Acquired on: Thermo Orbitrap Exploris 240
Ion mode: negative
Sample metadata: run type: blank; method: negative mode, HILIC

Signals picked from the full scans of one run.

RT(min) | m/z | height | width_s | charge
17.05 | 181.014 | 4.8e3 | 27 | -
17.05 | 80.001 | 4.8e3 | 34 | -
17.05 | 325.184 | 4.4e3 | 15 | -
17.08 | 194.901 | 1.6e4 | 26 | -
17.08 | 400.869 | 6.0e3 | 18 | -
17.08 | 352.861 | 4.8e3 | 87 | -
17.11 | 576.817 | 5.6e3 | 25 | -
17.11 | 296.895 | 4.9e3 | 118 | -
17.11 | 233.084 | 4.6e3 | 106 | -
17.11 | 339.927 | 4.4e3 | 68 | -
17.11 | 234.158 | 4.3e3 | 110 | -
17.13 | 192.955 | 5.5e4 | 68 | -
17.13 | 314.896 | 6.2e3 | 17 | -
17.13 | 457.849 | 6.1e3 | 30 | -
17.13 | 141.012 | 5.7e3 | 59 | -
17.13 | 177.040 | 4.4e3 | 20 | -
17.13 | 201.113 | 3.7e3 | 13 | -
17.16 | 438.846 | 7.8e3 | 36 | -
17.16 | 298.914 | 5.1e3 | 42 | -
17.19 | 150.945 | 8.0e3 | 61 | -
17.19 | 378.908 | 4.4e3 | 31 | -
17.19 | 90.971 | 3.7e3 | 19 | -
17.22 | 75.009 | 1.0e5 | 7 | -
17.22 | 103.040 | 6.2e4 | 7 | -
17.22 | 120.035 | 3.6e4 | 7 | -
17.22 | 400.890 | 4.2e3 | 34 | -
17.25 | 400.861 | 6.4e3 | 94 | -
17.25 | 238.976 | 5.5e3 | 96 | -
17.25 | 77.970 | 4.0e3 | 28 | -
17.25 | 362.935 | 3.7e3 | 36 | -
17.27 | 174.954 | 1.6e4 | 15 | -
17.27 | 268.932 | 6.0e3 | 148 | -
17.27 | 233.979 | 4.1e3 | 26 | -
17.30 | 500.828 | 8.0e3 | 117 | -
17.30 | 313.931 | 6.8e3 | 89 | -
17.30 | 174.962 | 3.8e3 | 34 | -
17.33 | 118.952 | 2.3e4 | 17 | -
17.33 | 181.947 | 8.7e3 | 111 | -
17.33 | 188.966 | 4.2e3 | 39 | -
17.33 | 111.025 | 3.4e3 | 14 | -
17.36 | 180.952 | 9.2e3 | 58 | -
17.39 | 103.040 | 6.9e4 | 7 | -
17.39 | 120.035 | 5.1e4 | 7 | -
17.39 | 282.958 | 5.0e4 | 37 | -
17.39 | 127.001 | 4.5e4 | 7 | -
17.39 | 223.020 | 1.9e4 | 21 | -
17.39 | 89.023 | 5.7e3 | 37 | -
17.39 | 418.891 | 5.1e3 | 22 | -
17.42 | 298.932 | 5.6e4 | 103 | -
17.42 | 246.981 | 1.8e4 | 21 | -
17.42 | 478.829 | 1.7e4 | 99 | -
17.42 | 380.880 | 1.1e4 | 73 | -
17.42 | 364.960 | 8.4e3 | 39 | -
17.42 | 440.872 | 6.7e3 | 74 | -
17.42 | 280.921 | 6.3e3 | 82 | -
17.42 | 286.974 | 5.4e3 | 21 | -
17.42 | 278.000 | 5.3e3 | 101 | -
17.42 | 160.962 | 4.5e3 | 24 | -
17.42 | 356.909 | 3.9e3 | 29 | -
17.42 | 210.931 | 3.5e3 | 26 | -
17.42 | 262.953 | 3.5e3 | 15 | -
17.42 | 143.991 | 3.3e3 | 10 | -
17.44 | 181.009 | 6.2e4 | 106 | -
17.44 | 188.939 | 5.5e4 | 37 | -
17.44 | 260.892 | 3.5e4 | 80 | -
17.44 | 224.916 | 3.2e4 | 41 | -
17.44 | 141.013 | 9.9e3 | 65 | -
17.44 | 264.908 | 8.1e3 | 37 | -
17.44 | 258.903 | 7.7e3 | 65 | -
17.44 | 162.960 | 7.2e3 | 48 | -
17.44 | 416.847 | 6.9e3 | 101 | -
17.44 | 300.885 | 6.2e3 | 36 | -
17.44 | 300.914 | 6.2e3 | 70 | -
17.44 | 462.854 | 4.7e3 | 26 | -
17.44 | 520.821 | 4.5e3 | 51 | -
17.44 | 166.957 | 4.3e3 | 14 | -
17.44 | 336.881 | 4.1e3 | 26 | -
17.47 | 235.953 | 3.2e4 | 116 | -
17.47 | 204.970 | 2.9e4 | 68 | -
17.47 | 144.975 | 1.8e4 | 36 | -
17.47 | 174.954 | 1.7e4 | 32 | -
17.47 | 142.996 | 1.5e4 | 84 | -
17.47 | 228.932 | 1.4e4 | 37 | -
17.47 | 338.869 | 1.2e4 | 89 | -
17.47 | 121.016 | 1.2e4 | 34 | -
17.47 | 236.921 | 1.1e4 | 26 | -
17.47 | 113.022 | 9.1e3 | 100 | -
17.47 | 204.913 | 6.1e3 | 101 | -
17.47 | 402.851 | 5.8e3 | 26 | -
17.47 | 205.160 | 5.5e3 | 44 | -
17.47 | 302.893 | 5.3e3 | 142 | -
17.47 | 141.022 | 4.3e3 | 14 | -
17.47 | 151.061 | 3.9e3 | 98 | -
17.47 | 197.097 | 3.8e3 | 29 | -
17.47 | 420.872 | 3.7e3 | 27 | -
17.50 | 278.932 | 3.7e4 | 147 | -
17.50 | 320.913 | 1.7e4 | 48 | -
17.50 | 402.916 | 7.4e3 | 71 | -
17.50 | 304.940 | 6.7e3 | 43 | -
17.50 | 346.260 | 5.7e3 | 27 | -
17.50 | 498.802 | 4.1e3 | 26 | -
17.50 | 201.113 | 4.0e3 | 26 | -
17.50 | 157.050 | 3.9e3 | 26 | -
17.50 | 424.899 | 3.7e3 | 15 | -
17.50 | 133.051 | 3.7e3 | 17 | -
17.53 | 316.888 | 2.5e4 | 138 | -
17.53 | 342.895 | 1.2e4 | 49 | -
17.53 | 380.851 | 9.3e3 | 60 | -
17.53 | 436.821 | 4.8e3 | 32 | -
17.53 | 360.851 | 4.1e3 | 19 | -
17.53 | 257.015 | 3.9e3 | 31 | -
17.53 | 225.150 | 3.6e3 | 10 | -
17.56 | 270.942 | 9.4e3 | 37 | -
17.56 | 324.875 | 3.8e3 | 15 | -
17.56 | 236.945 | 3.6e3 | 15 | -
17.56 | 236.992 | 3.6e3 | 15 | -
17.59 | 200.955 | 7.4e4 | 41 | -
17.59 | 100.986 | 6.4e4 | 19 | -
17.59 | 240.947 | 2.7e4 | 72 | -
17.59 | 96.976 | 2.1e4 | 15 | -
17.59 | 298.877 | 1.4e4 | 111 | -
17.59 | 158.944 | 1.1e4 | 94 | -
17.59 | 164.978 | 9.2e3 | 15 | -
17.59 | 122.968 | 4.9e3 | 34 | -
17.62 | 238.910 | 4.8e4 | 104 | -
17.62 | 358.869 | 2.2e4 | 89 | -
17.62 | 136.962 | 2.0e4 | 17 | -
17.62 | 500.810 | 8.0e3 | 54 | -
17.62 | 302.968 | 5.4e3 | 91 | -
17.62 | 233.924 | 4.3e3 | 34 | -
17.62 | 256.961 | 3.9e3 | 26 | -
17.64 | 139.038 | 4.8e3 | 72 | -
17.67 | 382.905 | 4.6e3 | 46 | -
17.67 | 114.936 | 3.6e3 | 15 | -
17.70 | 293.176 | 8.4e4 | 7 | 1
17.70 | 256.236 | 6.5e4 | 8 | -
17.70 | 101.061 | 4.3e4 | 7 | -
17.70 | 279.233 | 3.6e4 | 7 | -
17.70 | 269.212 | 3.3e4 | 7 | -
17.70 | 281.249 | 3.1e4 | 7 | -
17.70 | 235.181 | 2.7e4 | 7 | -
17.70 | 87.045 | 2.5e4 | 8 | -
17.70 | 130.087 | 2.4e4 | 7 | -
17.70 | 135.045 | 2.3e4 | 7 | -
17.70 | 88.040 | 2.2e4 | 24 | -
17.70 | 134.047 | 2.2e4 | 8 | -
17.70 | 253.093 | 2.0e4 | 7 | -
17.70 | 297.243 | 2.0e4 | 8 | -
17.70 | 116.072 | 1.8e4 | 7 | -
17.70 | 197.093 | 1.5e4 | 20 | -
17.70 | 191.056 | 8.3e3 | 43 | -
17.70 | 177.092 | 7.9e3 | 29 | -
17.70 | 358.898 | 6.5e3 | 80 | -
17.70 | 226.120 | 6.3e3 | 17 | -
17.70 | 146.025 | 5.5e3 | 96 | -
17.70 | 111.020 | 5.2e3 | 19 | -
17.73 | 96.976 | 1.6e4 | 14 | -
17.73 | 220.900 | 5.2e3 | 98 | -
17.73 | 225.150 | 3.6e3 | 29 | -
17.76 | 476.821 | 1.4e4 | 101 | -
17.76 | 496.813 | 8.0e3 | 94 | -
17.79 | 418.836 | 1.1e4 | 89 | -
17.79 | 516.813 | 1.0e4 | 91 | -
17.79 | 276.942 | 4.8e3 | 46 | -
17.79 | 414.846 | 4.2e3 | 36 | -
17.79 | 77.970 | 3.5e3 | 14 | -
17.81 | 194.901 | 1.2e4 | 90 | -
17.81 | 155.006 | 4.2e3 | 36 | -
17.84 | 112.052 | 2.8e4 | 39 | -
17.84 | 456.846 | 1.7e4 | 98 | -
17.84 | 213.149 | 5.2e3 | 12 | -
17.84 | 210.088 | 5.1e3 | 100 | -
17.84 | 538.795 | 4.3e3 | 63 | -
17.87 | 336.888 | 6.1e4 | 120 | -
17.87 | 396.854 | 3.9e4 | 123 | -
17.87 | 356.909 | 4.0e3 | 27 | -
17.87 | 402.851 | 3.9e3 | 15 | -
17.87 | 191.025 | 3.3e3 | 15 | -
17.90 | 276.870 | 3.7e3 | 31 | -
17.93 | 434.864 | 1.7e4 | 99 | -
17.93 | 121.016 | 1.3e4 | 19 | -
17.93 | 272.923 | 7.0e3 | 46 | -
17.93 | 359.886 | 3.5e3 | 12 | -
17.95 | 442.872 | 4.8e3 | 67 | -
17.95 | 277.895 | 4.5e3 | 72 | -
17.95 | 198.893 | 4.4e3 | 130 | -
17.95 | 532.841 | 4.3e3 | 34 | -
17.95 | 205.159 | 3.9e3 | 12 | -
17.98 | 75.009 | 8.9e4 | 7 | -
17.98 | 198.918 | 6.6e4 | 137 | -
17.98 | 318.877 | 5.1e3 | 113 | -
17.98 | 178.918 | 4.7e3 | 103 | -
17.98 | 477.850 | 4.4e3 | 134 | -
17.98 | 486.856 | 4.1e3 | 19 | -
17.98 | 378.908 | 4.0e3 | 15 | -
17.98 | 292.869 | 3.3e3 | 31 | -
18.01 | 436.820 | 5.8e3 | 118 | -
18.04 | 181.014 | 3.8e3 | 33 | -
18.04 | 362.935 | 3.6e3 | 17 | -
18.04 | 114.936 | 3.5e3 | 12 | -
18.07 | 174.954 | 1.6e4 | 24 | -
18.07 | 140.977 | 3.4e3 | 12 | -
18.07 | 202.073 | 3.3e3 | 22 | -
18.10 | 158.127 | 4.4e3 | 41 | -
18.10 | 400.890 | 4.3e3 | 78 | -
18.10 | 254.905 | 3.8e3 | 64 | -
18.10 | 375.846 | 3.3e3 | 27 | -
18.13 | 103.040 | 6.8e4 | 7 | -
18.13 | 120.035 | 4.4e4 | 12 | -
18.13 | 124.040 | 3.2e4 | 10 | -
18.13 | 92.975 | 1.8e4 | 9 | -
18.13 | 134.047 | 1.5e4 | 9 | -
18.13 | 144.045 | 5.2e3 | 12 | -
18.13 | 116.035 | 5.1e3 | 63 | -
18.15 | 438.855 | 5.6e3 | 46 | -
18.15 | 460.835 | 5.3e3 | 95 | -
18.15 | 278.997 | 3.6e3 | 55 | -
18.18 | 353.849 | 4.4e3 | 91 | -
18.18 | 440.835 | 3.7e3 | 16 | -
18.18 | 177.040 | 3.7e3 | 22 | -
18.21 | 121.016 | 1.3e4 | 21 | -
18.21 | 414.865 | 5.4e3 | 93 | -
18.21 | 80.001 | 4.6e3 | 43 | -
18.21 | 412.828 | 3.8e3 | 38 | -
18.21 | 212.104 | 3.3e3 | 21 | -
18.24 | 276.942 | 4.9e3 | 17 | -
18.24 | 96.020 | 3.9e3 | 17 | -
18.24 | 237.953 | 3.7e3 | 51 | -
18.27 | 96.984 | 5.3e3 | 41 | -
18.27 | 400.869 | 4.4e3 | 56 | -
18.27 | 231.069 | 3.5e3 | 21 | -
18.30 | 474.832 | 1.2e4 | 144 | -
18.30 | 252.933 | 3.6e3 | 33 | -
18.33 | 96.976 | 2.0e4 | 17 | -
18.33 | 155.006 | 4.1e3 | 30 | -
18.33 | 138.971 | 3.7e3 | 17 | -
18.36 | 131.035 | 3.7e3 | 26 | -
18.39 | 174.953 | 1.7e4 | 12 | -
18.39 | 94.983 | 5.2e3 | 22 | -
18.39 | 225.150 | 3.5e3 | 14 | -
18.41 | 122.968 | 5.5e3 | 31 | -
18.44 | 272.924 | 7.4e3 | 29 | -
18.44 | 103.003 | 3.6e3 | 14 | -
18.44 | 378.908 | 3.5e3 | 16 | -
18.50 | 103.040 | 2.7e4 | 9 | -
18.50 | 578.805 | 4.1e3 | 37 | -
18.50 | 123.902 | 3.4e3 | 14 | -
18.53 | 75.009 | 8.8e4 | 9 | -
18.53 | 73.971 | 4.4e3 | 59 | -
18.53 | 434.839 | 3.6e3 | 26 | -
18.53 | 234.921 | 3.4e3 | 14 | -
18.53 | 274.887 | 3.4e3 | 24 | -
18.56 | 129.019 | 4.2e3 | 73 | -
18.56 | 292.869 | 3.7e3 | 21 | -
18.59 | 96.976 | 1.9e4 | 16 | -
18.59 | 340.876 | 4.0e3 | 37 | -
18.62 | 90.971 | 5.5e3 | 67 | -
18.62 | 479.832 | 4.2e3 | 49 | -
18.62 | 198.966 | 3.6e3 | 10 | -
18.65 | 100.986 | 4.5e4 | 19 | -
18.65 | 121.015 | 1.1e4 | 7 | -
18.68 | 392.865 | 4.5e3 | 17 | -
18.68 | 177.040 | 3.5e3 | 23 | -
18.73 | 227.715 | 8.7e3 | 26 | -
18.73 | 77.970 | 4.5e3 | 33 | -
18.73 | 96.020 | 3.7e3 | 35 | -
18.76 | 94.983 | 1.3e4 | 16 | -
18.76 | 194.912 | 6.1e3 | 104 | -
18.76 | 402.916 | 3.9e3 | 49 | -
18.79 | 227.718 | 7.2e3 | 30 | -
18.79 | 191.025 | 3.4e3 | 30 | -
18.79 | 172.963 | 3.4e3 | 56 | -
18.82 | 121.016 | 1.4e4 | 28 | -
18.82 | 233.048 | 3.8e3 | 18 | -
18.85 | 136.040 | 6.1e3 | 10 | -
18.85 | 113.024 | 5.4e3 | 14 | -
18.85 | 111.020 | 5.2e3 | 28 | -
18.85 | 163.026 | 4.1e3 | 26 | -
18.88 | 262.976 | 4.4e3 | 47 | -
18.91 | 103.040 | 4.6e4 | 12 | -
18.91 | 120.035 | 2.7e4 | 14 | -
18.91 | 72.993 | 4.4e3 | 16 | -
18.91 | 173.118 | 3.7e3 | 82 | -
18.91 | 210.932 | 3.7e3 | 31 | -
18.94 | 92.975 | 1.3e4 | 14 | -
18.97 | 360.948 | 4.1e3 | 35 | -
18.99 | 174.953 | 2.0e4 | 33 | -
18.99 | 147.019 | 4.8e3 | 93 | -
18.99 | 80.001 | 4.1e3 | 44 | -
19.02 | 96.984 | 5.1e3 | 35 | -
19.02 | 96.973 | 4.9e3 | 28 | -
19.02 | 198.965 | 3.6e3 | 26 | -
19.02 | 173.045 | 3.4e3 | 28 | -
19.02 | 122.967 | 3.4e3 | 21 | -
19.05 | 199.097 | 3.5e3 | 61 | -
19.08 | 274.888 | 3.7e3 | 19 | -
19.11 | 174.943 | 9.6e3 | 90 | -
19.11 | 164.978 | 5.6e3 | 30 | -
19.11 | 158.127 | 3.8e3 | 35 | -
19.11 | 103.003 | 3.7e3 | 21 | -
19.11 | 189.077 | 3.6e3 | 65 | -
19.14 | 100.986 | 4.3e4 | 16 | -
19.14 | 174.953 | 1.9e4 | 7 | -
19.14 | 118.952 | 1.5e4 | 16 | -
19.14 | 358.880 | 4.0e3 | 28 | -
19.17 | 96.977 | 2.7e4 | 40 | -
19.17 | 136.962 | 1.2e4 | 30 | -
19.17 | 279.233 | 4.5e3 | 14 | -
19.17 | 146.025 | 3.9e3 | 46 | -
19.20 | 454.832 | 3.9e3 | 12 | -
19.23 | 103.040 | 2.6e4 | 7 | -
19.26 | 578.805 | 4.1e3 | 9 | -
19.29 | 231.069 | 3.7e3 | 37 | -
19.29 | 159.015 | 3.6e3 | 35 | -
19.35 | 479.832 | 3.9e3 | 21 | -
19.35 | 430.827 | 3.6e3 | 30 | -
19.38 | 227.716 | 8.5e3 | 40 | -
19.38 | 73.971 | 3.9e3 | 30 | -
19.38 | 442.872 | 3.8e3 | 65 | -
19.40 | 124.040 | 5.6e3 | 28 | -
19.40 | 428.838 | 4.3e3 | 88 | -
19.40 | 312.887 | 4.2e3 | 16 | -
19.40 | 197.903 | 3.7e3 | 39 | -
19.43 | 416.875 | 3.4e3 | 16 | -
19.49 | 156.936 | 4.0e3 | 51 | -
19.49 | 151.061 | 3.5e3 | 35 | -
19.49 | 167.997 | 3.4e3 | 25 | -
19.49 | 336.964 | 3.3e3 | 35 | -
19.52 | 174.953 | 2.2e4 | 26 | -
19.55 | 141.021 | 5.6e3 | 33 | -
19.55 | 127.001 | 4.6e3 | 30 | -
19.61 | 360.948 | 3.7e3 | 19 | -
19.61 | 259.949 | 3.6e3 | 42 | -
19.61 | 196.950 | 3.5e3 | 23 | -
19.64 | 113.024 | 3.3e3 | 35 | -
19.70 | 256.995 | 4.2e3 | 28 | -
19.70 | 199.098 | 4.0e3 | 16 | -
19.70 | 283.029 | 3.8e3 | 26 | -
19.73 | 174.953 | 2.3e4 | 26 | -
19.73 | 172.963 | 4.0e3 | 44 | -
19.73 | 536.823 | 3.5e3 | 28 | -
